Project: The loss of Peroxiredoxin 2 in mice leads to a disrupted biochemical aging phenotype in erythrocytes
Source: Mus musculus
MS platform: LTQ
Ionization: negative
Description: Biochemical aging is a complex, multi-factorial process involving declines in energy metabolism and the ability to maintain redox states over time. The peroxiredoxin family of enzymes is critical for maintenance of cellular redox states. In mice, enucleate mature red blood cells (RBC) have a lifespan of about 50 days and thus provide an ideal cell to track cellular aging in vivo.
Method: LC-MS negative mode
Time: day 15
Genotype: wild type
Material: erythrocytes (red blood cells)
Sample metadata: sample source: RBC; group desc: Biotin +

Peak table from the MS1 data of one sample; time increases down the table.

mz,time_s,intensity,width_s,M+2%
252.2,242,1.3e3,7,-
362.5,242,1.0e3,3,-
215.2,243,4.4e3,2,-
261.2,243,3.3e3,2,-
216.3,243,1.8e3,3,-
518.3,243,1.6e3,3,-
666.2,243,1.5e3,3,-
453.0,243,1.4e3,3,-
414.6,243,1.3e3,4,-
366.4,243,1.3e3,3,-
479.5,243,1.1e3,4,-
460.7,243,1.0e3,1,-
586.3,243,9.7e2,4,-
415.5,243,2.3e3,2,-
476.4,243,2.1e3,3,-
234.3,243,2.0e3,3,-
326.2,243,1.8e3,5,-
443.3,243,1.6e3,4,-
438.7,243,1.5e3,10,-
335.4,243,1.4e3,4,-
525.4,243,1.4e3,3,-
379.0,243,1.4e3,2,-
406.7,243,1.4e3,4,-
545.6,243,1.2e3,3,-
694.6,243,1.1e3,5,-
649.5,243,1.1e3,3,-
322.6,243,1.1e3,3,-
628.3,243,1.0e3,2,-
314.7,244,1.3e4,1,-
203.0,244,5.8e3,3,-
354.2,244,3.2e3,3,-
589.8,244,2.2e3,2,-
559.8,244,2.0e3,4,-
751.2,244,2.0e3,3,-
615.8,244,1.8e3,4,-
259.1,244,1.8e3,6,-
346.4,244,1.6e3,3,-
724.5,244,1.6e3,3,-
193.2,244,1.6e3,5,-
497.8,244,1.5e3,3,-
222.1,244,1.5e3,6,-
611.1,244,1.4e3,4,-
736.2,244,1.3e3,3,-
110.3,244,1.2e3,3,-
546.5,244,1.2e3,4,-
419.3,244,1.2e3,3,-
388.0,244,1.1e3,3,-
746.1,244,1.0e3,3,-
426.5,244,1.0e3,5,-
563.9,244,9.6e2,3,-
253.1,244,6.0e3,2,-
218.0,244,4.5e3,3,-
609.8,244,2.8e3,2,-
440.2,244,2.6e3,4,-
482.5,244,2.3e3,5,-
373.2,244,2.2e3,1,-
645.2,244,2.1e3,3,-
542.4,244,2.0e3,6,-
272.1,244,2.0e3,4,-
378.4,244,1.9e3,3,-
658.7,244,1.8e3,3,-
580.1,244,1.4e3,3,-
613.6,244,1.2e3,3,-
711.7,244,1.2e3,3,-
192.2,244,1.2e3,7,-
688.9,244,1.1e3,5,-
385.1,244,9.9e2,3,-
308.4,244,9.8e2,4,-
491.1,244,9.6e2,4,-
219.1,244,1.2e4,3,-
155.3,244,5.9e3,3,-
178.3,244,3.7e3,4,-
364.2,244,2.6e3,18,-
221.0,244,2.1e3,5,-
424.5,244,2.0e3,3,-
617.1,244,1.7e3,2,-
797.5,244,1.3e3,3,-
407.7,244,1.3e3,8,-
374.8,244,1.3e3,4,-
363.4,244,1.2e3,5,-
369.5,244,1.2e3,4,-
540.3,244,1.0e3,4,-
305.1,244,1.0e3,6,-
228.2,245,4.2e3,3,-
194.1,245,2.6e3,3,-
301.6,245,1.8e3,1,-
478.3,245,1.8e3,3,-
357.0,245,1.8e3,5,-
646.2,245,1.6e3,3,-
437.2,245,1.6e3,2,-
405.0,245,1.4e3,4,-
488.8,245,1.2e3,3,-
495.6,245,1.2e3,3,-
361.0,245,1.2e3,3,-
552.3,245,1.1e3,2,-
262.3,245,1.1e3,2,-
608.4,245,1.0e3,3,-
593.5,245,9.7e2,6,-
535.9,245,9.7e2,5,-
606.2,245,1.7e3,4,-
